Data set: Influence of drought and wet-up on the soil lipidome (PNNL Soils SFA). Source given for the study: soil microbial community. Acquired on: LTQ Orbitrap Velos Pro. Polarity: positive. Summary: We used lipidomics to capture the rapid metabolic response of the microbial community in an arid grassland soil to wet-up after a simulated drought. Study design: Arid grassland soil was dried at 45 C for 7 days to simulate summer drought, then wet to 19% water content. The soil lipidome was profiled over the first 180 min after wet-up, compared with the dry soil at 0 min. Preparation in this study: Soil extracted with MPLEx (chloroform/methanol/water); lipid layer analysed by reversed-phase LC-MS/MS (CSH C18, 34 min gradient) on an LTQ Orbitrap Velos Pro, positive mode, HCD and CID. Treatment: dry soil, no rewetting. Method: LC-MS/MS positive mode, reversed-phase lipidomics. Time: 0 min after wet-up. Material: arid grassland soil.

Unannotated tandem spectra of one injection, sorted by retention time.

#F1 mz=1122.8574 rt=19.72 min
| m/z | rel. int. |
|---|---|
| 558.4130 | 41 |
| 559.3900 | 25 |
| 661.5839 | 26 |
| 669.7598 | 50 |
| 687.6131 | 43 |
| 719.6806 | 100 |
| 751.7099 | 87 |
| 765.6382 | 17 |
| 783.6484 | 49 |
| 1104.9037 | 78 |

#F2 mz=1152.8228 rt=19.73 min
| m/z | rel. int. |
|---|---|
| 592.4907 | 5 |
| 625.3931 | 6 |
| 643.4508 | 52 |
| 661.4193 | 100 |
| 987.9366 | 5 |
| 1135.0020 | 18 |

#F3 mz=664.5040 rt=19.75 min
| m/z | rel. int. |
|---|---|
| 136.0613 | 100 |
| 137.0647 | 25 |
| 664.5029 | 45 |

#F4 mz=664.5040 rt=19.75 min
| m/z | rel. int. |
|---|---|
| 135.9400 | 100 |
| 136.9785 | 46 |
| 365.2324 | 5 |
| 383.2542 | 9 |
| 509.5897 | 9 |
| 591.4625 | 20 |
| 608.3854 | 8 |
| 628.6558 | 12 |
| 645.7126 | 12 |
| 646.6927 | 76 |

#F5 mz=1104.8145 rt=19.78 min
| m/z | rel. int. |
|---|---|
| 1104.2260 | 22 |
| 1104.9259 | 100 |

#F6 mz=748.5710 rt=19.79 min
| m/z | rel. int. |
|---|---|
| 184.0728 | 100 |
| 185.0764 | 23 |
| 186.0770 | 9 |

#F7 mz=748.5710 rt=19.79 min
| m/z | rel. int. |
|---|---|
| 184.0302 | 100 |
| 185.0043 | 25 |
| 186.0399 | 10 |
| 468.3875 | 11 |
| 480.4697 | 12 |
| 486.4296 | 20 |
| 498.4151 | 45 |
| 568.5611 | 5 |
| 586.6510 | 5 |
| 730.7061 | 25 |

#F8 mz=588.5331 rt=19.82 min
| m/z | rel. int. |
|---|---|
| 413.4414 | 5 |
| 531.4351 | 6 |
| 542.6605 | 5 |
| 551.6241 | 7 |
| 552.5091 | 14 |
| 560.6453 | 5 |
| 569.5765 | 48 |
| 570.5696 | 100 |
| 571.5262 | 13 |

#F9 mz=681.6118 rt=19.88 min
| m/z | rel. int. |
|---|---|
| 338.2744 | 29 |
| 339.2719 | 3 |
| 356.2580 | 2 |
| 366.3481 | 2 |
| 380.3480 | 2 |
| 397.3670 | 7 |
| 622.6205 | 2 |
| 663.6732 | 5 |
| 681.6193 | 100 |

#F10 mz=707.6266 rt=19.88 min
| m/z | rel. int. |
|---|---|
| 184.0461 | 13 |
| 366.3083 | 100 |
| 367.3297 | 10 |
| 384.3894 | 6 |
| 425.4139 | 20 |
| 689.6865 | 6 |

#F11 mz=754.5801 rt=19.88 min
| m/z | rel. int. |
|---|---|
| 104.1066 | 4 |
| 184.0727 | 100 |
| 326.3401 | 7 |
| 704.6547 | 6 |
| 718.6715 | 7 |
| 722.6642 | 12 |
| 736.6791 | 24 |

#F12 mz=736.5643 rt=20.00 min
| m/z | rel. int. |
|---|---|
| 184.0729 | 100 |
| 185.0765 | 19 |
| 276.2678 | 73 |
| 280.2625 | 27 |
| 376.3198 | 15 |
| 472.3618 | 55 |
| 500.3933 | 64 |
| 510.5018 | 14 |
| 538.4965 | 38 |
| 556.5077 | 18 |

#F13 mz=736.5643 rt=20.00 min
| m/z | rel. int. |
|---|---|
| 184.0409 | 17 |
| 454.3972 | 28 |
| 472.3887 | 66 |
| 482.4211 | 29 |
| 500.4484 | 85 |
| 501.4457 | 14 |
| 538.5232 | 56 |
| 556.5566 | 100 |
| 558.5454 | 21 |
| 574.5225 | 36 |

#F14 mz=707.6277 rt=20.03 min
| m/z | rel. int. |
|---|---|
| 166.0407 | 7 |
| 366.3593 | 100 |
| 367.3481 | 15 |
| 377.3532 | 10 |
| 378.3635 | 7 |
| 384.3509 | 6 |
| 395.4700 | 6 |
| 406.4046 | 7 |
| 425.4332 | 23 |
| 689.7299 | 10 |

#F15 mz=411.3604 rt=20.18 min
| m/z | rel. int. |
|---|---|
| 157.0828 | 4 |
| 163.1733 | 5 |
| 177.1272 | 5 |
| 253.2383 | 6 |
| 271.2217 | 6 |
| 275.2938 | 14 |
| 295.2983 | 5 |
| 393.3215 | 88 |
| 394.3729 | 9 |
| 411.3574 | 100 |

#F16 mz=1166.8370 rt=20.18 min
| m/z | rel. int. |
|---|---|
| 592.3228 | 6 |
| 625.3682 | 8 |
| 643.3956 | 52 |
| 657.3478 | 5 |
| 661.3830 | 100 |
| 675.4005 | 10 |
| 1148.8552 | 24 |

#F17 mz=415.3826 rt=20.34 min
| m/z | rel. int. |
|---|---|
| 109.0403 | 9 |
| 110.0417 | 5 |
| 242.1430 | 6 |
| 256.1379 | 8 |
| 274.2371 | 4 |
| 284.1962 | 6 |
| 298.2063 | 8 |
| 396.3677 | 100 |
| 397.3458 | 77 |

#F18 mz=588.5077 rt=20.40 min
| m/z | rel. int. |
|---|---|
| 546.6558 | 5 |
| 551.4614 | 11 |
| 552.5366 | 11 |
| 569.5609 | 100 |
| 570.5770 | 89 |
| 571.5397 | 24 |
| 572.4830 | 5 |

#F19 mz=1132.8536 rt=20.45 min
| m/z | rel. int. |
|---|---|
| 558.4260 | 6 |
| 591.3581 | 6 |
| 609.4017 | 40 |
| 627.3866 | 100 |
| 1001.8622 | 6 |
| 1114.9528 | 25 |

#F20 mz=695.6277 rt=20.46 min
| m/z | rel. int. |
|---|---|
| 338.2870 | 6 |
| 366.3507 | 100 |
| 367.3283 | 12 |
| 384.3378 | 7 |
| 394.3582 | 10 |
| 425.4250 | 23 |
| 636.6644 | 5 |
| 676.7890 | 10 |
| 677.7024 | 25 |

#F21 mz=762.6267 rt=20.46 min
| m/z | rel. int. |
|---|---|
| 184.0434 | 13 |
| 480.4238 | 37 |
| 481.4851 | 7 |
| 482.4600 | 35 |
| 498.4603 | 77 |
| 499.5592 | 11 |
| 500.4547 | 100 |
| 501.4562 | 13 |
| 720.7722 | 8 |
| 744.7222 | 15 |

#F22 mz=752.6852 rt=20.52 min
| m/z | rel. int. |
|---|---|
| 425.3784 | 15 |
| 495.4080 | 7 |
| 717.7086 | 26 |
| 735.6070 | 100 |

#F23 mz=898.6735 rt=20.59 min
| m/z | rel. int. |
|---|---|
| 232.0797 | 5 |
| 336.1574 | 100 |
| 354.1712 | 46 |
| 607.4480 | 4 |
| 880.7314 | 19 |

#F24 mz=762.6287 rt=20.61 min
| m/z | rel. int. |
|---|---|
| 184.0729 | 71 |
| 185.0765 | 17 |
| 186.0772 | 6 |
| 236.1486 | 5 |
| 480.3672 | 5 |
| 482.3832 | 6 |
| 498.3777 | 22 |
| 500.3935 | 29 |
| 762.6222 | 100 |

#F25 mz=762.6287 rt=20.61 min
| m/z | rel. int. |
|---|---|
| 184.0158 | 42 |
| 185.0552 | 9 |
| 480.4026 | 33 |
| 482.4613 | 32 |
| 498.4460 | 70 |
| 499.6102 | 9 |
| 500.4321 | 100 |
| 501.5114 | 7 |
| 607.6752 | 5 |
| 744.7011 | 19 |

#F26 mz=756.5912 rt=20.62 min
| m/z | rel. int. |
|---|---|
| 184.0165 | 100 |
| 485.4197 | 12 |
| 503.5676 | 11 |
| 504.4958 | 7 |
| 518.4667 | 15 |
| 601.5750 | 23 |
| 615.5692 | 7 |
| 737.8630 | 10 |
| 738.7134 | 50 |
| 739.7017 | 8 |

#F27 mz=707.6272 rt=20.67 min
| m/z | rel. int. |
|---|---|
| 184.0169 | 2 |
| 352.3101 | 2 |
| 366.3187 | 30 |
| 367.2792 | 5 |
| 384.3151 | 1 |
| 425.4121 | 7 |
| 552.5685 | 3 |
| 648.5717 | 1 |
| 689.6827 | 3 |
| 707.6226 | 100 |

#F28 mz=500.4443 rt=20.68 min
| m/z | rel. int. |
|---|---|
| 163.0657 | 7 |
| 177.1537 | 5 |
| 191.1170 | 8 |
| 231.1288 | 6 |
| 447.4384 | 5 |
| 455.4615 | 27 |
| 464.4159 | 8 |
| 465.4167 | 6 |
| 482.4236 | 100 |
| 483.4084 | 12 |

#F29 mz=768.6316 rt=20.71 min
| m/z | rel. int. |
|---|---|
| 184.0729 | 22 |
| 236.1487 | 8 |
| 454.3516 | 5 |
| 482.3832 | 6 |
| 487.3736 | 4 |
| 500.3935 | 57 |
| 504.3883 | 13 |
| 736.6063 | 9 |
| 768.6354 | 100 |

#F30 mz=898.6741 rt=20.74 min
| m/z | rel. int. |
|---|---|
| 232.0337 | 4 |
| 336.1513 | 100 |
| 354.1409 | 45 |
| 607.4355 | 4 |
| 880.7225 | 15 |
